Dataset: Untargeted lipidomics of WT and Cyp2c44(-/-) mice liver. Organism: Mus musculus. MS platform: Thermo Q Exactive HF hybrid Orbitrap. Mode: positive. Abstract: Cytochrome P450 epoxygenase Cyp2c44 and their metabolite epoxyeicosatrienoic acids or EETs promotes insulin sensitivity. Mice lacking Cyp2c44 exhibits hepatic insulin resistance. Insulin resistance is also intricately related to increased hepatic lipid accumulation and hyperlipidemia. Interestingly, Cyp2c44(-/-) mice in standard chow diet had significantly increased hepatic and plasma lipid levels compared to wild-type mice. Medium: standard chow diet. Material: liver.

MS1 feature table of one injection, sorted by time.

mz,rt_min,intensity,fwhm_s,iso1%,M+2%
345.131,1.48,1.4e6,7,-,-
425.157,1.48,1.3e6,9,-,-
359.146,1.48,1.3e6,6,-,-
355.136,1.48,1.1e6,8,-,-
255.123,1.49,9.5e6,9,13,-
278.160,1.49,9.3e6,9,10,-
269.138,1.49,8.0e6,13,15,-
213.112,1.49,7.9e6,11,14,-
292.175,1.49,7.7e6,11,13,-
311.147,1.49,6.2e6,11,14,-
350.217,1.49,4.8e6,12,-,-
337.162,1.49,4.2e6,9,-,-
355.174,1.49,3.6e6,11,-,-
409.183,1.49,3.0e6,12,-,-
380.191,1.49,2.6e6,9,-,-
351.141,1.49,2.2e6,9,-,-
413.178,1.49,1.9e6,14,-,-
307.115,1.49,1.7e6,8,-,-
273.133,1.49,1.6e6,13,-,-
343.115,1.49,1.2e6,10,-,-
305.135,1.49,1.2e6,6,-,-
425.178,1.49,1.1e6,10,-,-
367.136,1.49,1.1e6,5,-,-
286.165,1.50,7.2e6,16,15,-
257.138,1.50,6.5e6,11,15,-
276.144,1.50,6.4e6,10,-,-
230.139,1.50,5.7e6,10,-,-
315.180,1.50,5.6e6,16,-,-
225.112,1.50,5.4e6,14,-,-
362.181,1.50,5.0e6,11,-,-
350.181,1.50,4.9e6,11,-,-
399.199,1.50,4.0e6,16,-,-
243.123,1.50,3.8e6,16,-,-
258.134,1.50,3.7e6,12,-,-
338.217,1.50,3.4e6,12,-,-
245.138,1.50,3.3e6,12,-,-
232.154,1.50,3.2e6,11,-,-
348.165,1.50,3.1e6,11,-,-
287.149,1.50,2.9e6,13,-,-
329.158,1.50,2.9e6,11,-,-
281.138,1.50,2.9e6,17,-,-
308.170,1.50,2.8e6,13,-,-
383.168,1.50,2.6e6,13,-,-
324.202,1.50,2.5e6,8,-,-
261.228,1.50,2.3e6,8,-,-
237.112,1.50,2.0e6,15,-,-
497.235,1.50,2.0e6,18,-,-
413.216,1.50,1.9e6,22,-,-
234.134,1.50,1.8e6,11,-,-
264.180,1.50,1.7e6,9,-,-
538.285,1.50,1.6e6,23,-,-
381.152,1.50,1.5e6,13,-,-
218.139,1.50,1.4e6,10,-,-
211.096,1.50,1.4e6,12,-,-
275.149,1.50,1.3e6,7,-,-
371.168,1.50,1.3e6,12,-,-
304.139,1.50,1.3e6,11,-,-
415.172,1.50,1.3e6,7,-,-
204.123,1.50,1.2e6,12,-,-
271.117,1.50,1.2e6,9,-,-
231.123,1.50,1.2e6,16,-,-
244.118,1.50,1.1e6,8,-,-
538.212,1.50,1.1e6,5,-,-
390.212,1.51,1.1e7,22,-,-
346.186,1.51,1.1e7,15,18,-
320.170,1.51,9.0e6,11,13,-
248.149,1.51,5.1e6,17,-,-
381.188,1.51,5.0e6,10,19,-
288.144,1.51,4.7e6,11,-,-
343.174,1.51,4.5e6,17,-,-
209.117,1.51,3.7e6,20,-,-
285.133,1.51,3.4e6,11,-,-
242.139,1.51,2.8e6,9,-,-
300.144,1.51,2.6e6,12,-,-
394.207,1.51,2.6e6,24,-,-
411.199,1.51,2.5e6,15,-,-
306.155,1.51,2.3e6,12,-,-
397.162,1.51,2.1e6,11,-,-
291.180,1.51,1.8e6,9,-,-
264.144,1.51,1.7e6,9,-,-
316.139,1.51,1.5e6,9,-,-
315.144,1.51,1.5e6,12,-,-
266.160,1.51,1.3e6,7,-,-
424.254,1.51,1.2e6,10,-,-
323.089,1.51,1.2e6,8,-,-
227.128,1.53,1.1e7,11,13,-
344.170,1.53,3.1e6,12,-,-
418.207,1.53,3.0e6,22,-,-
366.212,1.53,2.9e6,13,-,-
280.175,1.53,2.4e6,8,-,-
395.204,1.53,2.1e6,18,-,-
331.176,1.53,1.9e6,14,-,-
439.193,1.53,1.8e6,16,-,-
436.217,1.53,1.8e6,11,-,-
317.195,1.53,1.7e6,13,-,-
201.112,1.53,1.6e6,13,-,-
360.165,1.53,1.6e6,12,-,-
256.118,1.53,1.5e6,7,-,-
400.196,1.53,1.4e6,18,-,-
416.191,1.53,1.3e6,11,-,-
585.289,1.53,1.3e6,13,-,-
317.160,1.53,1.2e6,13,-,-
437.177,1.53,1.2e6,8,-,-
422.202,1.53,1.1e6,10,-,-
349.162,1.53,1.1e6,13,-,-
313.163,1.54,7.8e6,12,-,-
276.180,1.54,6.7e6,17,-,-
323.147,1.54,5.1e6,11,-,-
506.223,1.54,3.7e6,9,29,-
251.127,1.54,3.3e6,16,-,-
339.121,1.54,3.3e6,11,-,-
369.189,1.54,3.1e6,21,-,-
352.196,1.54,3.1e6,17,-,-
453.209,1.54,2.9e6,15,-,-
520.275,1.54,2.7e6,30,-,-
259.154,1.54,2.5e6,9,-,-
437.215,1.54,2.1e6,16,-,-
439.230,1.54,2.0e6,25,-,-
416.245,1.54,1.8e6,6,-,-
351.177,1.54,1.8e6,17,-,-
241.107,1.54,1.6e6,12,-,-
393.188,1.54,1.5e6,17,-,-
415.194,1.54,1.5e6,9,-,-
427.194,1.54,1.4e6,15,-,-
335.146,1.54,1.4e6,13,-,-
395.146,1.54,1.4e6,15,-,-
221.117,1.54,1.3e6,19,-,-
389.217,1.54,1.3e6,10,-,-
307.152,1.54,1.2e6,24,-,-
294.191,1.54,1.2e6,10,-,-
424.217,1.54,1.2e6,13,-,-
435.258,1.54,1.1e6,5,-,-
386.182,1.54,1.1e6,13,-,-
246.134,1.56,1.0e7,8,10,-
404.227,1.56,7.7e6,25,22,-
358.185,1.56,4.8e6,19,-,-
229.107,1.56,4.7e6,9,-,-
385.183,1.56,4.6e6,13,-,-
299.149,1.56,4.3e6,25,-,-
406.207,1.56,4.2e6,24,29,-
462.233,1.56,3.7e6,17,24,-
374.181,1.56,3.5e6,16,-,-
357.191,1.56,3.4e6,21,-,-
328.175,1.56,3.1e6,17,-,-
457.241,1.56,2.5e6,16,-,-
203.223,1.56,2.5e6,15,-,-
401.216,1.56,2.4e6,25,-,-
298.165,1.56,2.3e6,10,-,-
404.191,1.56,2.3e6,15,-,-
401.157,1.56,2.3e6,14,-,-
303.180,1.56,2.2e6,17,-,-
262.129,1.56,2.2e6,12,-,-
467.224,1.56,1.4e6,15,-,-
471.219,1.56,1.4e6,15,-,-
460.217,1.56,1.4e6,18,-,-
492.245,1.56,1.4e6,23,-,-
270.134,1.56,1.3e6,5,-,-
370.185,1.56,1.2e6,18,-,-
495.218,1.56,1.2e6,13,-,-
536.270,1.56,1.1e6,19,-,-
457.204,1.56,1.1e6,10,-,-
527.245,1.56,1.1e6,12,-,-
239.128,1.58,8.5e6,11,14,-
314.159,1.58,5.5e6,12,17,-
388.196,1.58,4.9e6,16,23,-
295.153,1.58,3.1e6,18,-,-
379.172,1.58,2.7e6,12,-,-
330.154,1.58,2.5e6,14,-,-
448.218,1.58,2.4e6,24,-,-
391.215,1.58,2.3e6,21,-,-
403.172,1.58,2.0e6,13,-,-
480.280,1.58,2.0e6,23,-,-
430.207,1.58,1.7e6,20,-,-
480.244,1.58,1.5e6,24,-,-
459.220,1.58,1.4e6,26,-,-
515.283,1.58,1.4e6,13,-,-
469.241,1.58,1.4e6,22,-,-
471.258,1.58,1.2e6,20,-,-
387.199,1.59,6.1e6,11,-,-
372.201,1.59,5.4e6,21,21,-
382.243,1.59,4.4e6,11,-,-
241.143,1.59,4.4e6,22,-,-
422.238,1.59,4.1e6,22,-,-
476.249,1.59,3.6e6,33,-,-
270.170,1.59,3.3e6,9,-,-
223.133,1.59,2.7e6,27,-,-
375.201,1.59,1.6e6,15,-,-
426.233,1.59,1.3e6,7,-,-
497.272,1.59,1.2e6,32,-,-
485.235,1.59,1.1e6,13,-,-
256.154,1.60,9.7e6,8,13,-
273.170,1.60,6.4e6,8,15,-
253.143,1.60,6.3e6,17,14,-
325.163,1.60,4.7e6,19,-,-
215.128,1.60,3.0e6,26,-,-
341.136,1.60,2.4e6,14,-,-
216.159,1.60,1.8e6,9,-,-
331.210,1.62,2.2e6,8,-,-
397.183,1.63,4.0e6,15,-,-
482.259,1.63,2.7e6,11,-,-
427.231,1.63,2.4e6,19,-,-
540.301,1.63,1.5e6,14,-,-
290.196,1.64,1.1e7,11,13,-
406.243,1.64,8.1e6,16,23,-
466.264,1.64,6.7e6,16,27,-
455.225,1.64,2.7e6,16,-,-
413.157,1.64,2.3e6,15,-,-
441.209,1.64,2.2e6,18,-,-
284.149,1.64,2.1e6,12,-,-
265.143,1.64,1.9e6,27,-,-
501.267,1.64,1.7e6,19,-,-
235.133,1.64,1.6e6,30,-,-
532.275,1.64,1.3e6,34,-,-
459.258,1.64,1.3e6,35,-,-
481.241,1.64,1.3e6,32,-,-
445.241,1.64,1.3e6,20,-,-
495.257,1.64,1.2e6,25,-,-
450.233,1.65,4.7e6,20,26,-
402.212,1.65,4.2e6,23,-,-
383.205,1.65,3.8e6,26,-,-
248.185,1.65,3.2e6,6,-,-
371.206,1.65,2.6e6,23,-,-
425.215,1.65,2.4e6,23,-,-
284.186,1.65,2.2e6,12,-,-
423.199,1.65,1.9e6,17,-,-
483.257,1.65,1.5e6,36,-,-
511.251,1.65,1.3e6,26,-,-
321.169,1.65,1.3e6,12,-,-
376.196,1.67,1.1e7,26,19,-
316.212,1.67,8.9e6,13,18,-
299.185,1.67,7.1e6,7,18,28
450.269,1.67,6.9e6,23,26,-
342.190,1.67,3.0e6,23,-,-
267.099,1.67,2.5e6,4,-,-
228.159,1.67,2.3e6,6,-,-
392.192,1.67,2.3e6,16,-,-
322.222,1.67,1.6e6,8,-,-
361.222,1.67,1.3e6,30,-,-
529.261,1.67,1.2e6,17,-,-
484.274,1.67,1.1e6,9,-,-
388.233,1.68,8.3e6,28,22,-
416.227,1.68,7.2e6,29,22,-
410.239,1.68,6.2e6,7,26,20
462.269,1.68,4.4e6,50,-,-
274.201,1.68,4.2e6,6,-,-
327.180,1.68,4.2e6,32,-,-
396.223,1.68,4.1e6,14,-,-
386.216,1.68,4.0e6,21,-,-
446.274,1.68,3.7e6,42,-,-
524.306,1.68,2.5e6,21,-,-
488.249,1.68,2.5e6,28,-,-
397.222,1.68,2.5e6,34,-,-
309.169,1.68,2.4e6,33,-,-
444.222,1.68,2.4e6,19,-,-
415.232,1.68,2.4e6,22,-,-
464.285,1.68,2.3e6,34,-,-
373.185,1.68,2.1e6,18,-,-
536.306,1.68,2.0e6,36,-,-
414.211,1.68,1.9e6,22,-,-
279.159,1.68,1.9e6,23,-,-
468.280,1.68,1.9e6,17,-,-
499.251,1.68,1.7e6,21,-,-
452.286,1.68,1.7e6,28,-,-
513.267,1.68,1.7e6,17,53,-
433.243,1.68,1.6e6,14,-,-
528.300,1.68,1.6e6,16,-,-
385.162,1.68,1.4e6,17,-,-
485.273,1.68,1.3e6,19,-,-
345.227,1.68,1.3e6,26,-,-
384.200,1.68,1.3e6,6,-,-
423.238,1.68,1.2e6,34,-,-
562.286,1.68,1.2e6,33,-,-
439.172,1.68,1.2e6,5,-,-
272.157,1.68,1.1e6,24,-,-
496.275,1.68,1.1e6,21,-,-
283.154,1.70,8.2e6,17,17,-
341.196,1.70,7.3e6,16,-,-
267.159,1.70,7.1e6,17,16,-
394.244,1.70,5.8e6,20,25,-
297.170,1.70,5.5e6,20,18,-
446.238,1.70,5.3e6,23,29,-
464.249,1.70,5.0e6,26,27,-
356.206,1.70,4.6e6,17,21,-
490.264,1.70,4.6e6,32,25,-
432.223,1.70,4.5e6,31,25,-
318.155,1.70,4.3e6,19,-,-
460.254,1.70,3.9e6,33,26,-
418.279,1.70,3.8e6,26,23,-
522.290,1.70,3.3e6,26,31,-
444.259,1.70,3.3e6,38,-,-
339.180,1.70,3.1e6,27,-,-
508.275,1.70,3.1e6,35,34,-
475.270,1.70,3.0e6,7,-,-
287.185,1.70,2.9e6,24,-,-
502.264,1.70,2.8e6,27,-,-
225.148,1.70,2.5e6,30,-,-
438.233,1.70,2.4e6,10,-,-
486.269,1.70,2.3e6,26,-,-
428.227,1.70,2.2e6,22,-,-
441.247,1.70,2.2e6,32,-,-
458.238,1.70,2.1e6,24,-,-
305.159,1.70,2.1e6,4,-,-
516.279,1.70,1.8e6,34,-,-
526.285,1.70,1.7e6,8,48,-
207.138,1.70,1.5e6,41,-,-
518.260,1.70,1.5e6,25,-,-
494.261,1.70,1.3e6,30,-,-
491.284,1.70,1.3e6,8,-,-
504.245,1.70,1.1e6,20,-,-
432.259,1.71,9.8e6,46,24,-
213.148,1.71,9.0e6,8,13,-
454.264,1.71,8.8e6,6,27,-
344.206,1.71,8.3e6,28,20,-
476.266,1.71,7.8e6,7,39,44
289.165,1.71,6.4e6,6,-,-
301.165,1.71,5.6e6,18,-,-
430.243,1.71,5.5e6,30,-,-
390.248,1.71,4.6e6,36,23,-
438.269,1.71,4.3e6,16,-,-
286.201,1.71,4.1e6,16,-,-
508.311,1.71,2.5e6,32,-,-
353.195,1.71,2.2e6,27,-,-
546.290,1.71,1.8e6,33,-,-
512.306,1.71,1.7e6,15,-,-
398.215,1.71,1.3e6,24,-,-
419.263,1.71,1.1e6,20,-,-
230.175,1.72,1.0e7,6,13,-
269.175,1.72,7.0e6,13,17,-
420.223,1.72,4.5e6,30,24,-
292.212,1.72,3.3e6,5,-,-
260.186,1.72,2.8e6,8,-,-
355.211,1.72,2.6e6,28,-,-
348.274,1.72,2.5e6,3,-,-
345.191,1.72,2.2e6,28,-,-
373.222,1.72,1.8e6,21,-,-
580.333,1.72,1.6e6,33,-,-
384.295,1.72,1.4e6,3,-,-
264.181,1.72,1.1e6,6,-,-
374.253,1.74,4.7e6,10,24,-
504.280,1.74,4.5e6,32,24,-
474.233,1.74,3.8e6,22,23,-
564.338,1.74,2.1e6,29,-,-
357.227,1.74,1.9e6,13,-,-
243.159,1.74,1.8e6,20,-,-
560.306,1.74,1.6e6,32,-,-
300.253,1.74,1.4e6,16,-,-
550.286,1.74,1.1e6,26,-,-
264.144,1.74,1.1e6,3,-,-
434.238,1.75,1.0e7,30,24,-
364.196,1.75,7.7e6,10,-,-
285.170,1.75,7.2e6,10,16,-
246.243,1.75,4.3e6,3,-,-
328.212,1.75,4.2e6,20,-,-
414.248,1.75,3.6e6,28,26,-
399.237,1.75,2.5e6,33,-,-
472.253,1.75,2.1e6,33,-,-
417.248,1.75,2.0e6,25,-,-
207.101,1.75,1.4e6,5,-,-
444.276,1.75,1.3e6,3,-,-
308.207,1.75,1.1e6,8,-,-
404.264,1.77,6.3e6,23,24,-
314.196,1.77,4.3e6,20,17,-
488.285,1.77,4.2e6,27,-,-
239.164,1.77,3.3e6,26,-,-
370.221,1.77,2.4e6,25,-,-
562.322,1.77,2.2e6,33,-,-
338.217,1.77,1.5e6,7,-,-
431.246,1.77,1.4e6,26,-,-
311.185,1.78,4.8e6,49,-,-
329.196,1.78,4.1e6,29,-,-
227.164,1.78,2.2e6,10,-,-
293.174,1.78,2.0e6,34,-,-
209.153,1.78,1.9e6,29,-,-
405.248,1.78,1.6e6,11,-,-
443.245,1.78,1.1e6,7,-,-
506.295,1.79,6.1e6,25,28,-
235.169,1.79,1.5e6,24,-,-
244.191,1.79,1.4e6,14,-,-
576.301,1.79,1.4e6,32,-,-
463.272,1.79,1.3e6,34,-,-
344.243,1.80,5.1e6,23,20,-
281.175,1.80,4.4e6,15,-,-
401.157,1.80,3.7e6,6,-,-
363.201,1.80,3.4e6,9,-,-
366.248,1.80,2.3e6,7,-,-
456.258,1.80,1.5e6,29,-,-
298.201,1.80,1.3e6,5,-,-
408.259,1.80,1.2e6,35,-,-
500.285,1.80,1.2e6,31,-,-
271.154,1.82,7.8e6,25,-,-
304.212,1.82,6.0e6,17,14,-
400.232,1.82,6.0e6,27,-,-
434.275,1.82,5.8e6,33,21,-
359.206,1.82,4.4e6,13,-,-
372.238,1.82,4.3e6,23,24,-
332.223,1.82,2.1e6,6,-,-
506.223,1.82,2.1e6,11,-,-
520.310,1.82,2.1e6,34,-,-
530.295,1.82,2.0e6,40,-,-
534.290,1.82,1.9e6,45,-,-
